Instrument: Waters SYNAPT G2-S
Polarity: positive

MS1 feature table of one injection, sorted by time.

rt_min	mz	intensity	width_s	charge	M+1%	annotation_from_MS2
11.50	745.475	3.3e3	46	-	-
11.50	784.515	2.9e3	25	-	-
11.50	740.456	2.7e3	44	-	-
11.50	824.528	2.6e3	16	-	-
11.50	772.295	2.3e3	17	-	-
11.50	800.523	2.3e3	37	-	-
11.56	711.506	5.7e3	24	-	-
11.56	745.555	3.6e3	16	-	-
11.56	796.508	2.8e3	44	-	-
11.62	772.579	2.6e3	41	-	-
11.62	713.459	2.3e3	69	-	-
11.76	708.508	1.3e5	17	1	46
11.76	663.450	1.1e5	17	1	42
11.76	685.432	1.1e5	17	1	44
11.76	701.406	3.7e4	17	-	-
11.76	607.387	2.6e4	17	-	-
11.76	495.263	2.5e4	17	-	-	C30H40O4P+
11.84	705.479	3.6e3	17	-	-
11.84	763.512	2.9e3	17	-	-
11.90	848.559	4.6e3	34	-	-
11.90	701.528	4.0e3	17	-	-
11.98	811.598	1.0e4	57	-	-
11.98	826.528	3.3e3	20	-	-
11.98	794.517	3.3e3	20	-	-
11.98	796.521	2.9e3	57	-	-
11.98	782.505	2.7e3	71	-	-
11.98	773.586	2.3e3	36	-	-
12.04	848.550	8.8e3	45	1	57
12.04	833.579	7.0e3	34	-	-
12.18	735.468	3.8e3	32	1	72
12.18	745.482	2.5e3	37	1	53
12.18	752.481	2.4e3	41	1	72
12.18	740.467	2.3e3	66	-	-
12.24	774.500	2.8e3	37	-	-
12.24	657.502	2.5e3	20	-	-
12.24	720.623	2.3e3	32	-	-
12.32	713.524	2.8e3	25	1	51
12.37	217.104	2.2e3	136	-	-
12.57	780.548	1.0e4	33	1	53
12.57	705.517	8.9e3	15	-	-
